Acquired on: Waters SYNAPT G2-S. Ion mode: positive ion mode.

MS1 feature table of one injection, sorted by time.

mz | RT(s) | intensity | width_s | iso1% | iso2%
185.115 | 578 | 1.0e3 | 45 | - | -
339.249 | 578 | 6.6e2 | 24 | - | -
137.071 | 578 | 6.3e2 | 100 | - | -
382.315 | 578 | 5.4e2 | 145 | - | -
258.821 | 578 | 4.8e2 | 77 | - | -
135.002 | 578 | 4.3e2 | 35 | - | -
376.258 | 578 | 3.7e2 | 32 | - | -
376.217 | 578 | 3.5e2 | 60 | - | -
151.097 | 578 | 3.0e2 | 48 | - | -
333.152 | 578 | 3.0e2 | 28 | - | -
430.242 | 578 | 2.9e2 | 25 | - | -
369.260 | 578 | 2.9e2 | 37 | - | -
323.123 | 578 | 2.1e2 | 28 | - | -
343.131 | 582 | 1.1e3 | 40 | - | -
793.564 | 582 | 7.9e2 | 15 | - | -
166.084 | 582 | 7.6e2 | 80 | - | -
623.375 | 582 | 7.4e2 | 28 | - | -
335.255 | 582 | 5.0e2 | 20 | - | -
577.243 | 582 | 3.4e2 | 93 | - | -
277.176 | 582 | 2.5e2 | 37 | - | -
282.221 | 586 | 2.8e3 | 20 | - | -
213.146 | 586 | 1.1e3 | 225 | - | -
595.342 | 586 | 1.0e3 | 12 | - | -
429.319 | 586 | 7.0e2 | 36 | - | -
343.072 | 586 | 5.7e2 | 25 | - | -
167.056 | 586 | 4.2e2 | 98 | - | -
430.387 | 586 | 3.5e2 | 89 | - | -
540.797 | 586 | 3.1e2 | 53 | - | -
349.183 | 586 | 2.8e2 | 32 | - | -
311.126 | 590 | 4.9e3 | 25 | 11 | -
327.099 | 590 | 2.1e3 | 25 | - | -
171.149 | 590 | 1.8e3 | 273 | - | -
481.311 | 590 | 1.7e3 | 20 | - | -
199.180 | 590 | 1.1e3 | 261 | - | -
609.358 | 590 | 8.1e2 | 37 | - | -
271.153 | 590 | 7.1e2 | 37 | - | -
353.265 | 590 | 6.2e2 | 17 | - | -
441.318 | 590 | 6.0e2 | 48 | - | -
216.127 | 590 | 5.8e2 | 50 | - | -
302.077 | 590 | 5.7e2 | 172 | - | -
285.202 | 590 | 5.6e2 | 41 | - | -
250.177 | 590 | 5.3e2 | 105 | - | -
705.504 | 590 | 5.3e2 | 28 | - | -
447.099 | 590 | 5.2e2 | 17 | - | -
136.048 | 590 | 5.0e2 | 128 | - | -
193.132 | 590 | 4.8e2 | 236 | - | -
104.071 | 590 | 4.3e2 | 76 | - | -
451.300 | 590 | 4.2e2 | 17 | - | -
185.890 | 590 | 3.4e2 | 73 | - | -
489.192 | 590 | 3.4e2 | 141 | - | -
399.249 | 590 | 3.3e2 | 133 | - | -
377.122 | 590 | 3.2e2 | 32 | - | -
284.813 | 590 | 3.2e2 | 28 | - | -
455.277 | 590 | 2.9e2 | 28 | - | -
677.478 | 595 | 2.9e3 | 20 | - | -
301.075 | 595 | 1.6e3 | 106 | - | -
605.399 | 595 | 9.4e2 | 20 | - | -
268.851 | 595 | 6.1e2 | 37 | - | -
359.104 | 595 | 4.4e2 | 28 | - | -
284.822 | 595 | 4.1e2 | 81 | - | -
168.113 | 595 | 3.6e2 | 76 | - | -
284.331 | 595 | 3.5e2 | 101 | - | -
262.113 | 595 | 2.6e2 | 36 | - | -
393.301 | 598 | 9.0e2 | 33 | - | -
329.229 | 598 | 5.1e2 | 45 | - | -
354.281 | 598 | 4.7e2 | 48 | - | -
368.427 | 598 | 3.8e2 | 48 | - | -
181.095 | 598 | 3.1e2 | 45 | - | -
126.077 | 598 | 2.8e2 | 37 | - | -
252.876 | 603 | 9.7e2 | 81 | - | -
148.112 | 603 | 5.3e2 | 105 | - | -
229.068 | 603 | 5.2e2 | 125 | - | -
472.811 | 603 | 4.8e2 | 35 | - | -
274.170 | 603 | 4.8e2 | 48 | - | -
343.174 | 603 | 4.5e2 | 33 | - | -
369.351 | 603 | 3.3e2 | 23 | - | -
553.376 | 603 | 2.8e2 | 28 | - | -
289.068 | 603 | 2.3e2 | 56 | - | -
261.109 | 606 | 1.6e3 | 172 | - | -
332.330 | 606 | 1.0e3 | 185 | - | -
176.118 | 606 | 8.7e2 | 60 | - | -
268.849 | 606 | 8.3e2 | 76 | - | -
289.123 | 606 | 8.1e2 | 56 | - | -
207.111 | 606 | 7.7e2 | 116 | - | -
320.863 | 606 | 6.6e2 | 85 | - | -
329.193 | 606 | 5.3e2 | 57 | - | -
250.180 | 606 | 4.7e2 | 48 | - | -
261.147 | 606 | 3.9e2 | 48 | - | -
455.332 | 610 | 1.9e3 | 28 | - | -
337.104 | 610 | 1.4e3 | 156 | - | -
162.103 | 610 | 8.6e2 | 229 | - | -
285.203 | 610 | 6.1e2 | 84 | - | -
289.155 | 610 | 6.0e2 | 133 | - | -
245.136 | 610 | 4.9e2 | 124 | - | -
195.123 | 610 | 4.8e2 | 65 | - | -
325.196 | 610 | 3.1e2 | 36 | - | -
456.838 | 610 | 3.1e2 | 65 | - | -
120.081 | 610 | 3.0e2 | 36 | - | -
385.233 | 614 | 2.2e3 | 16 | - | -
215.089 | 614 | 8.1e2 | 241 | - | -
152.118 | 614 | 5.9e2 | 61 | - | -
285.130 | 614 | 5.4e2 | 221 | - | -
136.021 | 614 | 5.1e2 | 177 | - | -
270.977 | 614 | 3.6e2 | 175 | - | -
388.850 | 614 | 3.2e2 | 41 | - | -
307.187 | 614 | 3.0e2 | 81 | - | -
194.128 | 614 | 2.8e2 | 64 | - | -
187.144 | 614 | 2.5e2 | 28 | - | -
471.363 | 618 | 5.0e3 | 28 | - | -
427.337 | 618 | 4.9e3 | 16 | - | -
383.311 | 618 | 2.6e3 | 16 | - | -
495.335 | 618 | 2.1e3 | 23 | - | -
284.294 | 618 | 1.9e3 | 16 | - | -
274.167 | 618 | 5.4e2 | 33 | - | -
244.923 | 618 | 4.9e2 | 36 | - | -
128.954 | 618 | 3.8e2 | 93 | - | -
818.772 | 618 | 3.6e2 | 25 | - | -
155.154 | 618 | 3.3e2 | 21 | - | -
719.526 | 618 | 3.2e2 | 76 | - | -
259.091 | 618 | 2.4e2 | 28 | - | -
323.121 | 618 | 2.3e2 | 36 | - | -
565.384 | 623 | 1.4e3 | 20 | - | -
243.120 | 623 | 1.1e3 | 245 | - | -
427.209 | 623 | 4.7e2 | 40 | - | -
293.172 | 623 | 4.6e2 | 125 | - | -
286.951 | 623 | 3.6e2 | 156 | - | -
384.843 | 623 | 3.6e2 | 68 | - | -
317.137 | 623 | 3.0e2 | 81 | - | -
113.964 | 623 | 2.9e2 | 61 | - | -
163.124 | 623 | 2.8e2 | 69 | - | -
249.144 | 623 | 2.2e2 | 40 | - | -
191.029 | 623 | 2.2e2 | 23 | - | -
349.270 | 626 | 1.0e3 | 15 | - | -
258.279 | 626 | 9.1e2 | 52 | - | -
305.156 | 626 | 5.0e2 | 56 | - | -
802.791 | 626 | 4.3e2 | 40 | - | -
149.107 | 626 | 4.2e2 | 148 | - | -
533.216 | 626 | 4.0e2 | 49 | - | -
488.871 | 626 | 3.6e2 | 128 | - | -
171.064 | 626 | 3.0e2 | 79 | - | -
235.130 | 626 | 2.6e2 | 40 | - | -
230.247 | 631 | 1.3e3 | 216 | - | -
301.161 | 631 | 9.9e2 | 250 | - | -
164.118 | 631 | 5.7e2 | 104 | - | -
301.144 | 631 | 5.5e2 | 40 | - | -
333.094 | 631 | 5.5e2 | 81 | - | -
333.150 | 631 | 5.1e2 | 73 | - | -
354.286 | 631 | 4.5e2 | 45 | - | -
279.191 | 631 | 3.8e2 | 60 | - | -
454.829 | 631 | 3.1e2 | 45 | - | -
377.175 | 631 | 2.9e2 | 69 | - | -
605.385 | 631 | 2.7e2 | 33 | - | -
698.774 | 631 | 2.6e2 | 40 | - | -
524.357 | 634 | 2.0e3 | 16 | 63 | -
227.126 | 634 | 4.7e2 | 45 | - | -
216.124 | 634 | 4.6e2 | 45 | - | -
336.839 | 634 | 4.6e2 | 36 | - | -
229.104 | 634 | 4.5e2 | 89 | - | -
504.845 | 634 | 4.5e2 | 177 | - | -
347.128 | 634 | 3.4e2 | 41 | - | -
167.080 | 634 | 3.4e2 | 56 | - | -
353.206 | 634 | 2.9e2 | 45 | - | -
612.179 | 634 | 2.8e2 | 56 | - | -
228.232 | 634 | 2.7e2 | 23 | - | -
180.080 | 634 | 2.5e2 | 43 | - | -
153.068 | 634 | 2.5e2 | 36 | - | -
165.138 | 634 | 2.2e2 | 40 | - | -
243.083 | 634 | 1.9e2 | 28 | - | -
114.091 | 638 | 4.5e2 | 134 | - | -
402.356 | 638 | 3.9e2 | 157 | - | -
465.174 | 638 | 3.9e2 | 41 | - | -
218.919 | 638 | 2.9e2 | 48 | - | -
152.081 | 638 | 2.9e2 | 124 | - | -
710.800 | 638 | 2.5e2 | 25 | - | -
299.184 | 638 | 2.4e2 | 25 | - | -
429.238 | 643 | 3.1e3 | 20 | 27 | -
779.148 | 643 | 8.4e2 | 36 | 73 | 66
259.115 | 643 | 5.1e2 | 238 | - | -
750.779 | 643 | 4.9e2 | 80 | - | -
478.833 | 643 | 3.8e2 | 76 | - | -
182.058 | 643 | 3.5e2 | 96 | - | -
553.379 | 646 | 1.6e3 | 25 | - | -
179.118 | 646 | 4.5e2 | 101 | - | -
174.102 | 646 | 4.3e2 | 64 | - | -
760.215 | 646 | 3.8e2 | 40 | - | -
273.130 | 646 | 3.4e2 | 21 | - | -
566.886 | 651 | 6.8e2 | 96 | - | -
373.218 | 651 | 4.8e2 | 108 | - | -
787.589 | 651 | 4.8e2 | 64 | - | -
802.801 | 651 | 2.6e2 | 21 | - | -
257.136 | 654 | 1.6e3 | 245 | - | -
139.098 | 654 | 6.2e2 | 165 | - | -
724.775 | 654 | 3.5e2 | 56 | - | -
192.114 | 654 | 3.5e2 | 51 | - | -
221.163 | 654 | 3.5e2 | 165 | - | -
195.123 | 654 | 3.2e2 | 49 | - | -
404.824 | 654 | 2.7e2 | 48 | - | -
610.178 | 659 | 6.0e2 | 44 | - | -
429.315 | 659 | 6.0e2 | 41 | - | -
691.489 | 659 | 4.2e2 | 20 | - | -
173.107 | 659 | 2.5e2 | 72 | - | -
692.833 | 659 | 2.2e2 | 64 | - | -
138.103 | 662 | 1.2e3 | 225 | - | -
352.896 | 662 | 8.2e2 | 210 | - | -
185.115 | 662 | 7.6e2 | 61 | - | -
174.082 | 662 | 7.3e2 | 144 | - | -
718.828 | 662 | 6.4e2 | 40 | - | -
250.176 | 662 | 4.4e2 | 48 | - | -
118.065 | 662 | 3.9e2 | 79 | - | -
377.209 | 662 | 2.7e2 | 41 | - | -
582.399 | 666 | 1.6e3 | 15 | 55 | -
216.924 | 666 | 8.6e2 | 25 | - | -
786.823 | 666 | 5.1e2 | 117 | - | -
293.169 | 666 | 4.3e2 | 25 | - | -
151.086 | 666 | 3.7e2 | 165 | - | -
259.149 | 666 | 3.4e2 | 104 | - | -
175.084 | 666 | 2.3e2 | 20 | - | -
686.196 | 666 | 2.2e2 | 56 | - | -
834.743 | 666 | 2.0e2 | 28 | - | -
441.296 | 671 | 3.3e3 | 28 | 32 | -
457.269 | 671 | 3.0e3 | 28 | 32 | -
582.859 | 671 | 9.3e2 | 117 | - | -
218.108 | 671 | 7.8e2 | 201 | - | -
152.118 | 671 | 6.6e2 | 153 | - | -
770.845 | 671 | 5.4e2 | 64 | - | -
421.146 | 671 | 5.0e2 | 132 | - | -
624.844 | 671 | 4.1e2 | 76 | - | -
614.807 | 671 | 3.7e2 | 89 | - | -
199.094 | 671 | 2.9e2 | 96 | - | -
175.123 | 671 | 2.8e2 | 87 | - | -
832.680 | 671 | 2.8e2 | 44 | - | -
194.131 | 671 | 2.6e2 | 28 | - | -
255.059 | 671 | 2.4e2 | 28 | - | -
249.048 | 671 | 2.3e2 | 33 | - | -
204.124 | 671 | 2.2e2 | 36 | - | -
405.171 | 674 | 8.4e2 | 241 | - | -
634.872 | 674 | 7.5e2 | 64 | - | -
274.170 | 674 | 6.4e2 | 64 | - | -
381.109 | 674 | 6.2e2 | 81 | - | -
135.092 | 674 | 4.7e2 | 253 | - | -
280.096 | 674 | 4.3e2 | 180 | - | -
289.068 | 674 | 4.2e2 | 40 | - | -
133.076 | 674 | 4.1e2 | 208 | - | -
520.817 | 674 | 3.2e2 | 136 | - | -
203.129 | 674 | 2.9e2 | 43 | - | -
498.898 | 679 | 7.2e2 | 136 | - | -
262.179 | 679 | 4.2e2 | 119 | - | -
150.092 | 679 | 3.9e2 | 104 | - | -
430.388 | 679 | 3.8e2 | 119 | - | -
190.133 | 679 | 3.5e2 | 229 | - | -
556.856 | 679 | 3.3e2 | 89 | - | -
448.888 | 679 | 2.5e2 | 72 | - | -
611.419 | 682 | 1.2e3 | 20 | - | -
608.944 | 682 | 5.7e2 | 20 | - | -
598.839 | 682 | 4.5e2 | 31 | - | -
190.097 | 682 | 4.0e2 | 181 | - | -
243.928 | 682 | 3.7e2 | 51 | - | -
343.171 | 682 | 3.4e2 | 112 | - | -
166.134 | 682 | 2.7e2 | 68 | - | -
443.297 | 682 | 2.6e2 | 48 | - | -
274.098 | 682 | 2.2e2 | 49 | - | -
213.010 | 682 | 1.9e2 | 28 | - | -
271.151 | 687 | 1.1e3 | 241 | - | -
367.150 | 687 | 7.0e2 | 31 | - | -
216.128 | 687 | 6.2e2 | 44 | - | -
333.333 | 687 | 4.4e2 | 124 | - | -
180.113 | 687 | 4.2e2 | 81 | - | -
260.897 | 687 | 3.9e2 | 91 | - | -
329.228 | 687 | 3.9e2 | 112 | - | -
347.129 | 687 | 3.8e2 | 36 | - | -
175.097 | 687 | 3.7e2 | 144 | - | -
207.096 | 687 | 3.5e2 | 56 | - | -
724.783 | 687 | 3.4e2 | 31 | - | -
546.822 | 687 | 3.3e2 | 31 | - | -
776.792 | 687 | 3.0e2 | 173 | - | -
312.258 | 687 | 2.9e2 | 56 | - | -
241.102 | 687 | 2.7e2 | 28 | - | -
380.899 | 687 | 2.5e2 | 31 | - | -
426.827 | 687 | 2.5e2 | 40 | - | -
191.030 | 687 | 2.2e2 | 15 | - | -
789.632 | 687 | 1.9e2 | 36 | - | -
233.078 | 690 | 8.8e2 | 241 | - | -
733.542 | 690 | 7.6e2 | 31 | - | -
530.847 | 690 | 6.4e2 | 133 | - | -
135.003 | 690 | 5.8e2 | 72 | - | -
666.819 | 690 | 5.4e2 | 104 | - | -
327.250 | 690 | 4.6e2 | 56 | - | -
455.309 | 690 | 3.3e2 | 20 | - | -
273.132 | 690 | 3.2e2 | 48 | - | -
750.787 | 690 | 3.1e2 | 36 | - | -
471.286 | 690 | 3.1e2 | 28 | - | -
672.761 | 690 | 2.8e2 | 23 | - | -
217.081 | 690 | 2.6e2 | 33 | - | -
356.191 | 690 | 2.5e2 | 36 | - | -
831.677 | 690 | 2.5e2 | 33 | - | -
190.109 | 690 | 2.5e2 | 96 | - | -
802.790 | 694 | 6.2e2 | 87 | - | -
136.087 | 694 | 5.6e2 | 41 | - | -
138.091 | 694 | 4.1e2 | 165 | - | -
177.138 | 694 | 3.9e2 | 48 | - | -
165.138 | 694 | 3.1e2 | 104 | - | -
181.095 | 694 | 2.8e2 | 81 | - | -
232.169 | 694 | 2.8e2 | 108 | - | -
130.159 | 694 | 2.6e2 | 36 | - | -
299.181 | 694 | 2.5e2 | 44 | - | -
191.117 | 694 | 2.4e2 | 48 | - | -
192.174 | 694 | 2.4e2 | 28 | - | -
398.237 | 694 | 2.1e2 | 31 | - | -
153.102 | 699 | 5.4e2 | 104 | - | -
167.079 | 699 | 4.3e2 | 68 | - | -
724.775 | 699 | 3.6e2 | 80 | - | -
445.167 | 699 | 3.5e2 | 125 | - | -
168.113 | 699 | 3.5e2 | 36 | - | -
838.836 | 699 | 3.3e2 | 84 | - | -
354.894 | 699 | 3.2e2 | 72 | - | -
128.953 | 699 | 2.7e2 | 84 | - | -
153.064 | 699 | 2.6e2 | 31 | - | -
261.130 | 702 | 1.2e3 | 257 | - | -
137.107 | 702 | 1.1e3 | 216 | - | -
333.152 | 702 | 5.1e2 | 104 | - | -
350.252 | 702 | 4.5e2 | 104 | - | -
289.154 | 702 | 3.8e2 | 40 | - | -
134.097 | 702 | 3.1e2 | 68 | - | -
400.217 | 702 | 3.0e2 | 36 | - | -
218.921 | 702 | 2.7e2 | 52 | - | -
228.233 | 702 | 2.4e2 | 31 | - | -
705.521 | 702 | 2.3e2 | 28 | - | -
640.442 | 707 | 6.8e2 | 20 | 95 | -
425.133 | 707 | 5.1e2 | 28 | - | -
441.106 | 707 | 3.6e2 | 25 | - | -
293.172 | 707 | 3.6e2 | 76 | - | -
255.058 | 707 | 3.6e2 | 36 | - | -
834.739 | 707 | 3.1e2 | 33 | - | -
152.107 | 707 | 3.1e2 | 40 | - | -
409.272 | 707 | 2.0e2 | 28 | - | -
357.146 | 710 | 1.9e3 | 40 | - | -
373.120 | 710 | 9.2e2 | 44 | - | -
151.123 | 710 | 4.8e2 | 156 | - | -
303.105 | 710 | 3.9e2 | 148 | - | -
304.302 | 710 | 3.7e2 | 84 | - | -
385.288 | 710 | 3.3e2 | 49 | - | -
333.329 | 710 | 3.0e2 | 36 | - | -
846.698 | 710 | 2.4e2 | 49 | - | -
125.091 | 715 | 9.2e2 | 185 | - | -
201.110 | 715 | 5.5e2 | 164 | - | -
325.270 | 715 | 4.7e2 | 25 | - | -
650.853 | 715 | 4.6e2 | 20 | - | -
165.103 | 715 | 4.3e2 | 137 | - | -
363.926 | 715 | 2.9e2 | 35 | - | -
111.092 | 718 | 1.1e3 | 196 | - | -
187.094 | 718 | 6.5e2 | 236 | - | -
469.325 | 718 | 5.2e2 | 36 | - | -
262.112 | 718 | 5.0e2 | 31 | - | -
376.217 | 718 | 4.5e2 | 81 | - | -
153.113 | 718 | 4.0e2 | 92 | - | -
166.109 | 718 | 3.3e2 | 143 | - | -
333.147 | 718 | 3.2e2 | 40 | - | -
377.209 | 718 | 3.1e2 | 36 | - | -
172.152 | 718 | 2.6e2 | 33 | - | -
256.264 | 718 | 2.6e2 | 43 | - | -
104.071 | 718 | 2.4e2 | 48 | - | -
485.300 | 722 | 8.4e2 | 31 | - | -
368.873 | 722 | 8.0e2 | 48 | - | -
405.174 | 722 | 7.1e2 | 35 | - | -
355.150 | 722 | 7.0e2 | 25 | - | -
155.154 | 722 | 4.1e2 | 76 | - | -
139.099 | 722 | 3.8e2 | 36 | - | -
251.125 | 722 | 3.7e2 | 92 | - | -
667.480 | 722 | 3.1e2 | 15 | - | -
733.531 | 722 | 2.4e2 | 48 | - | -
272.191 | 722 | 2.3e2 | 44 | - | -
317.120 | 727 | 2.5e3 | 236 | - | -
355.285 | 727 | 6.8e2 | 13 | - | -
174.085 | 727 | 4.4e2 | 49 | - | -
189.052 | 727 | 4.3e2 | 59 | - | -
164.106 | 727 | 4.0e2 | 120 | - | -
399.249 | 727 | 3.7e2 | 36 | - | -
614.814 | 727 | 2.9e2 | 43 | - | -
444.243 | 727 | 2.8e2 | 41 | - | -
124.075 | 727 | 2.3e2 | 84 | - | -
229.105 | 730 | 4.4e2 | 120 | - | -
305.156 | 730 | 4.2e2 | 81 | - | -
359.202 | 730 | 3.9e2 | 192 | - | -
205.133 | 730 | 3.2e2 | 25 | - | -
130.159 | 730 | 3.1e2 | 52 | - | -
173.107 | 730 | 2.8e2 | 68 | - | -
110.071 | 735 | 1.0e3 | 225 | - | -
277.104 | 735 | 4.1e2 | 160 | - | -
740.755 | 735 | 3.9e2 | 49 | - | -
708.804 | 735 | 3.6e2 | 40 | - | -
352.101 | 735 | 3.4e2 | 71 | - | -
342.862 | 735 | 3.3e2 | 48 | - | -
174.103 | 735 | 3.3e2 | 36 | - | -
194.130 | 735 | 3.0e2 | 64 | - | -
126.087 | 735 | 2.9e2 | 43 | - | -
191.028 | 735 | 2.5e2 | 36 | - | -
252.874 | 735 | 2.2e2 | 25 | - | -
180.067 | 735 | 2.0e2 | 20 | - | -
245.099 | 738 | 1.2e3 | 241 | - | -
144.081 | 738 | 7.7e2 | 180 | - | -
